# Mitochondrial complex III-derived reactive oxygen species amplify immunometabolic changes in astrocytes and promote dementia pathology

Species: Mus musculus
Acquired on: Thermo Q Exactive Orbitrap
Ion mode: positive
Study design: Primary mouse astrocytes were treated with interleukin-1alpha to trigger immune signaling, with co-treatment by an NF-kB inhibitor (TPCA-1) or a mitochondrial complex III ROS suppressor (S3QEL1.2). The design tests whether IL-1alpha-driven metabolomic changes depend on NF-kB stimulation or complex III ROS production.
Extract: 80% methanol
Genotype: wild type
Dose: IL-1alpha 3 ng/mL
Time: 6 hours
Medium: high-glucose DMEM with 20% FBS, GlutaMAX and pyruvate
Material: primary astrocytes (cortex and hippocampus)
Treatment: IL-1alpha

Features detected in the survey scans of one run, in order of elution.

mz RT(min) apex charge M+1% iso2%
296.097 13.11 4.6e4 - - -
255.097 13.11 3.3e4 - - -
845.871 13.13 8.5e4 1 44 49
239.051 13.13 4.4e4 - - -
769.887 13.13 3.8e4 - - -
747.907 13.15 2.7e5 1 28 17
823.901 13.15 2.1e5 1 30 19
308.109 13.15 3.6e4 - - -
115.050 13.15 3.1e4 - - -
353.118 13.17 1.6e5 - - -
230.140 13.17 5.5e4 - - -
663.993 13.17 4.7e4 - - -
80.657 13.17 4.3e4 - - -
256.165 13.17 3.2e4 - - -
270.148 13.17 3.1e4 - - -
333.057 13.19 8.4e4 - - -
605.979 13.19 8.3e4 - - -
303.047 13.19 5.6e4 - - -
351.068 13.19 5.3e4 - - -
814.686 13.19 3.9e4 - - -
126.128 13.19 3.4e4 - - -
222.055 13.19 3.1e4 - - -
301.152 13.21 1.5e5 - - -
649.929 13.21 1.1e5 1 28 24
668.974 13.21 7.8e4 - - -
195.088 13.21 5.3e4 - - -
828.420 13.21 4.2e4 - - -
172.152 13.21 4.2e4 - - -
138.091 13.21 4.0e4 - - -
326.107 13.21 3.9e4 - - -
827.921 13.21 3.6e4 3 149 -
552.955 13.21 3.5e4 - - -
290.268 13.21 3.3e4 - - -
525.029 13.23 3.1e5 1 14 -
631.019 13.23 2.3e5 1 27 16
124.024 13.23 1.7e5 - - -
366.096 13.23 1.1e5 - - -
608.003 13.23 1.0e5 1 32 -
710.076 13.23 1.0e5 - - -
710.220 13.23 7.5e4 - - -
644.974 13.23 5.1e4 - - -
250.093 13.23 4.6e4 - - -
318.129 13.23 4.1e4 - - -
240.142 13.23 4.0e4 - - -
645.957 13.23 4.0e4 - - -
710.362 13.23 3.7e4 - - -
308.107 13.23 3.7e4 - - -
212.105 13.23 3.3e4 - - -
174.112 13.23 3.2e4 - - -
89.071 13.23 3.1e4 - - -
136.056 13.23 3.1e4 - - -
159.113 13.23 2.9e4 - - -
589.992 13.25 2.8e5 1 23 20
207.078 13.25 1.8e5 1 15 19
589.009 13.25 1.8e5 - - -
348.070 13.25 9.6e4 - - -
709.933 13.25 9.4e4 - - -
813.683 13.25 7.3e4 - - -
362.155 13.25 5.9e4 - - -
788.614 13.25 5.6e4 - - -
333.086 13.25 4.9e4 - - -
690.944 13.25 4.4e4 - - -
360.139 13.25 4.1e4 - - -
248.169 13.25 4.1e4 - - -
102.066 13.25 3.7e4 - - -
398.068 13.25 3.4e4 - - -
567.061 13.27 2.6e5 1 24 -
423.039 13.27 1.9e5 1 29 -
551.953 13.27 1.5e5 - - -
237.196 13.27 8.1e4 - - -
912.003 13.27 7.2e4 - - -
224.087 13.27 7.1e4 - - -
709.790 13.27 6.6e4 - - -
164.067 13.27 6.1e4 - - -
199.180 13.27 6.1e4 - - -
241.154 13.27 5.8e4 - - -
809.009 13.27 5.0e4 - - -
375.223 13.27 4.9e4 - - -
332.073 13.27 4.8e4 - - -
137.059 13.27 4.4e4 - - -
172.169 13.27 3.9e4 - - -
170.092 13.27 3.8e4 - - -
191.110 13.27 3.7e4 - - -
768.031 13.27 3.5e4 - - -
364.064 13.27 3.4e4 - - -
665.038 13.29 1.0e5 - - -
262.050 13.29 7.0e4 - - -
259.113 13.29 6.3e4 - - -
97.028 13.29 5.1e4 - - -
181.028 13.29 4.6e4 - - -
787.666 13.29 4.2e4 - - -
302.063 13.29 4.0e4 - - -
334.124 13.31 6.1e4 - - -
278.063 13.33 3.1e5 - - -
589.044 13.33 3.0e5 1 18 -
205.154 13.33 2.2e5 - - -
243.026 13.33 2.2e5 - - -
225.015 13.33 2.0e5 - - -
359.084 13.33 9.9e4 - - -
284.052 13.33 5.0e4 - - -
311.090 13.33 4.5e4 - - -
178.108 13.33 3.6e4 - - -
790.000 13.33 3.6e4 - - -
933.972 13.33 3.4e4 - - -
261.036 13.35 3.6e5 1 8 -
309.165 13.35 2.6e5 1 18 -
127.039 13.35 1.8e5 - - -
207.005 13.35 5.2e4 - - -
687.008 13.35 3.6e4 - - -
169.097 13.35 3.0e4 - - -
502.986 13.37 3.6e4 - - -
291.118 13.39 8.2e4 - - -
611.025 13.41 4.5e4 - - -
784.984 13.41 3.4e4 - - -
283.018 13.43 1.2e5 - - -
172.116 13.43 4.2e4 - - -
744.081 13.46 2.6e5 1 24 -
426.991 13.46 1.1e5 - - -
468.005 13.48 4.0e4 - - -
415.884 13.54 5.8e4 - - -
416.859 13.54 5.7e4 - - -
118.082 13.54 5.2e4 - - -
437.866 13.54 4.3e4 - - -
202.071 13.56 7.6e4 - - -
358.934 13.56 5.8e4 - - -
645.130 13.56 4.3e4 - - -
316.906 13.56 3.4e4 - - -
195.005 13.56 3.2e4 - - -
353.920 13.56 3.0e4 - - -
358.875 13.58 9.6e4 - - -
336.893 13.58 8.3e4 - - -
359.930 13.58 4.9e4 - - -
416.884 13.58 4.1e4 - - -
338.901 13.58 3.6e4 - - -
433.886 13.58 3.5e4 - - -
534.828 13.58 3.4e4 - - -
478.836 13.58 3.0e4 - - -
436.865 13.60 2.3e5 - - -
177.050 13.60 2.1e5 - - -
134.045 13.60 1.9e5 - - -
176.037 13.60 1.6e5 - - -
369.249 13.60 9.7e4 1 23 -
438.841 13.60 8.4e4 - - -
416.872 13.60 8.3e4 - - -
199.032 13.60 6.0e4 - - -
295.996 13.60 4.4e4 - - -
554.817 13.60 3.7e4 - - -
185.128 13.60 3.6e4 - - -
576.799 13.60 3.3e4 - - -
460.822 13.60 3.2e4 - - -
270.058 13.60 3.1e4 - - -
627.200 13.63 7.8e4 1 24 -
375.114 13.63 4.1e4 - - -
207.081 13.65 7.1e4 - - -
402.977 13.65 3.0e4 - - -
263.087 13.67 1.7e5 - - -
274.014 13.67 1.5e5 - - -
179.128 13.67 7.5e4 - - -
426.007 13.69 6.9e4 - - -
357.249 13.73 2.7e5 - - -
319.113 13.73 4.0e4 - - -
150.055 13.73 3.1e4 - - -
147.113 13.75 1.4e5 - - -
733.104 13.75 9.6e4 1 44 37
651.114 13.75 3.4e4 - - -
161.128 13.77 1.4e5 - - -
340.080 13.77 7.8e4 - - -
276.118 13.77 4.1e4 - - -
320.217 13.77 3.5e4 - - -
323.078 13.77 3.3e4 - - -
308.109 13.77 3.2e4 - - -
307.083 13.79 3.9e5 2 19 -
366.096 13.79 2.1e5 1 13 -
298.187 13.79 1.3e5 - - -
657.123 13.79 6.1e4 - - -
831.081 13.79 5.8e4 1 48 47
358.253 13.79 4.7e4 - - -
324.086 13.79 3.9e4 - - -
509.154 13.82 9.4e4 1 28 -
262.092 13.82 7.2e4 - - -
249.071 13.82 7.1e4 - - -
588.073 13.82 5.1e4 - - -
192.050 13.84 1.9e5 - - -
306.075 13.84 4.3e4 - - -
502.900 13.84 4.2e4 - - -
228.026 13.86 4.7e4 - - -
404.923 13.88 1.2e5 1 21 -
204.027 13.88 8.1e4 - - -
347.972 13.88 5.7e4 - - -
556.137 13.88 5.6e4 - - -
481.105 13.88 5.3e4 - - -
326.933 13.88 3.5e4 - - -
291.022 13.88 3.2e4 - - -
208.982 13.90 2.1e5 - - -
328.940 13.90 7.3e4 - - -
524.882 13.90 5.4e4 - - -
140.995 13.90 4.2e4 - - -
230.964 13.94 1.1e5 - - -
426.905 13.94 4.7e4 - - -
366.925 13.94 3.2e4 - - -
